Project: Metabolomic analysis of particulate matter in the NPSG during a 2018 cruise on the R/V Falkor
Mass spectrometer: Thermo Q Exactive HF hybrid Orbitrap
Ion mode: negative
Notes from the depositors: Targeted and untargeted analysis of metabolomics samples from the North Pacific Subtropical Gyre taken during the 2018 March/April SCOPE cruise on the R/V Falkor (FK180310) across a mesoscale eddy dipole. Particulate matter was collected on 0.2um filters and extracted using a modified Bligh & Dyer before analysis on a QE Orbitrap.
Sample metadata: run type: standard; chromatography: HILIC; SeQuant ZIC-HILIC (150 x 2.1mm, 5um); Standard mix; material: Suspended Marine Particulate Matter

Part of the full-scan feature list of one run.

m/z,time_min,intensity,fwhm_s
60.967,17.60,5.4e5,6
81.045,17.60,4.7e5,31
146.035,17.60,2.6e5,22
140.046,17.60,2.2e5,11
96.008,17.60,2.1e5,36
185.082,17.60,1.1e5,8
138.019,17.60,9.8e4,8
135.019,17.60,8.0e4,11
60.974,17.61,1.8e5,35
227.325,17.61,1.6e5,18
191.057,17.61,1.3e5,22
60.869,17.63,4.3e5,8
100.039,17.66,1.7e5,45
135.055,17.66,1.6e5,16
108.056,17.66,1.6e5,25
95.979,17.66,1.3e5,15
107.933,17.66,7.1e4,4
129.091,17.69,9.3e4,6
89.023,17.70,1.3e5,16
130.040,17.72,4.1e5,14
164.082,17.72,1.3e5,18
184.062,17.72,1.2e5,13
89.013,17.73,1.2e5,29
127.050,17.73,8.8e4,5
249.971,17.73,7.7e4,10
61.009,17.75,1.5e5,41
143.070,17.75,6.7e4,6
83.993,17.76,1.1e5,24
138.030,17.76,8.1e4,8
133.059,17.76,7.1e4,7
69.008,17.79,1.3e5,6
60.870,17.81,4.9e5,15
78.918,17.81,9.8e4,8
139.050,17.81,8.6e4,10
134.985,17.84,1.1e5,12
115.039,17.85,1.6e5,44
185.083,17.85,1.1e5,7
96.969,17.88,1.1e5,22
135.970,17.88,7.7e4,11
61.027,17.90,3.1e5,25
95.979,17.90,1.2e5,25
80.916,17.91,1.3e5,30
310.898,17.91,1.2e5,20
127.039,17.91,8.5e4,10
61.004,17.95,1.7e5,15
101.034,17.95,1.0e5,21
69.008,17.96,1.5e5,13
134.071,17.96,1.4e5,30
120.019,17.96,1.3e5,9
61.027,17.98,2.5e5,30
161.046,17.98,2.5e5,6
94.004,17.98,1.7e5,7
150.030,17.98,1.6e5,9
138.030,17.98,1.5e5,11
228.089,17.98,1.5e5,14
256.947,17.98,1.4e5,10
184.062,17.98,1.3e5,5
210.078,17.98,1.2e5,12
84.008,17.98,1.2e5,16
140.046,17.98,1.1e5,15
243.100,17.98,7.8e4,11
227.329,17.99,1.7e5,18
157.015,17.99,1.3e5,59
98.035,17.99,9.6e4,11
213.073,18.01,1.1e5,19
156.942,18.01,9.8e4,31
198.956,18.01,9.4e4,7
158.046,18.01,9.4e4,5
125.035,18.02,3.1e5,17
121.028,18.02,1.2e5,30
135.030,18.02,1.1e5,8
133.059,18.02,1.0e5,34
108.038,18.02,1.0e5,16
174.066,18.02,9.2e4,9
130.040,18.04,5.1e5,15
94.963,18.04,1.3e5,79
94.029,18.04,1.3e5,27
157.997,18.04,1.1e5,25
158.963,18.04,7.4e4,5
76.987,18.05,1.2e5,10
60.967,18.07,1.9e5,17
87.019,18.08,8.5e4,14
133.040,18.10,1.7e5,24
139.050,18.10,1.4e5,28
134.984,18.11,9.9e4,15
200.094,18.11,8.6e4,14
174.940,18.13,1.7e5,38
116.927,18.13,1.3e5,13
207.953,18.13,1.3e5,10
136.978,18.14,1.3e5,72
183.067,18.14,8.4e4,5
164.082,18.16,1.1e5,12
61.009,18.17,1.7e5,50
312.397,18.17,8.2e4,6
60.979,18.19,1.4e5,10
311.897,18.19,1.2e5,24
146.035,18.20,1.9e5,45
84.019,18.20,1.5e5,18
108.055,18.20,1.3e5,33
135.030,18.20,1.1e5,5
107.024,18.22,4.2e5,6
61.004,18.22,1.5e5,8
60.869,18.23,4.0e5,7
60.974,18.23,1.3e5,7
156.942,18.23,9.0e4,6
66.009,18.25,5.4e5,5
60.967,18.25,4.5e5,5
140.046,18.25,1.5e5,15
191.057,18.25,1.3e5,13
84.008,18.25,1.2e5,14
61.027,18.26,2.6e5,6
89.023,18.26,1.1e5,18
83.993,18.26,1.0e5,5
61.017,18.28,4.8e5,6
90.009,18.28,4.1e5,7
172.062,18.28,1.7e5,16
216.089,18.28,1.6e5,28
201.078,18.28,1.4e5,25
203.093,18.28,1.1e5,10
193.073,18.28,9.9e4,14
164.046,18.29,1.9e5,25
102.027,18.29,6.7e4,5
134.985,18.31,6.8e4,5
93.008,18.32,3.1e5,8
123.019,18.32,1.7e5,49
150.030,18.32,1.6e5,18
135.055,18.32,1.5e5,11
113.034,18.32,1.3e5,5
213.073,18.32,1.1e5,24
96.959,18.32,1.1e5,13
110.023,18.32,7.7e4,5
203.057,18.32,7.0e4,10
61.002,18.34,5.1e5,8
135.970,18.34,9.3e4,20
60.974,18.35,1.4e5,41
107.037,18.35,1.1e5,5
142.962,18.35,6.3e4,6
121.028,18.37,1.4e5,35
194.969,18.37,1.1e5,21
166.054,18.37,8.5e4,19
227.324,18.38,1.2e5,9
129.091,18.38,1.0e5,22
125.899,18.38,8.9e4,5
127.039,18.38,8.4e4,6
198.955,18.40,9.5e4,5
95.979,18.41,1.0e5,8
116.927,18.43,1.0e5,16
157.997,18.44,1.2e5,6
100.039,18.46,9.8e4,4
99.044,18.46,8.0e4,6
61.027,18.47,2.5e5,5
108.056,18.47,1.1e5,8
203.093,18.47,8.7e4,8
90.009,18.52,3.3e5,9
89.013,18.52,1.6e5,25
135.055,18.52,1.2e5,15
256.947,18.52,1.1e5,13
120.019,18.52,1.1e5,8
174.067,18.52,1.1e5,8
134.985,18.53,1.2e5,11
188.057,18.53,9.6e4,15
60.869,18.55,5.4e5,10
135.944,18.55,3.7e5,23
60.957,18.55,2.9e5,24
61.010,18.55,1.9e5,53
101.034,18.55,1.2e5,46
129.091,18.56,1.1e5,9
96.969,18.56,9.4e4,15
84.008,18.56,8.8e4,11
193.073,18.56,8.3e4,10
60.974,18.58,1.6e5,48
134.986,18.58,9.3e4,7
142.962,18.58,7.3e4,7
61.004,18.60,1.4e5,12
205.072,18.60,1.2e5,11
178.061,18.60,1.1e5,9
98.035,18.60,8.5e4,6
156.942,18.61,1.3e5,15
117.003,18.61,7.2e4,5
108.038,18.63,9.0e4,18
166.054,18.63,8.5e4,5
164.082,18.63,8.5e4,12
115.039,18.64,1.6e5,54
171.138,18.64,1.2e5,13
96.008,18.67,1.4e5,42
94.004,18.67,1.3e5,9
151.050,18.67,1.2e5,10
134.071,18.67,1.1e5,19
96.976,18.67,7.4e4,11
129.055,18.69,1.3e5,39
140.965,18.73,4.6e5,158
199.170,18.75,1.5e5,70
110.043,18.75,1.2e5,29
61.036,18.76,2.2e5,93
116.927,18.76,1.1e5,63
107.933,18.76,7.7e4,8
61.001,18.78,5.0e5,5
173.082,18.79,2.0e5,6
140.046,18.79,2.0e5,4
139.050,18.79,1.4e5,30
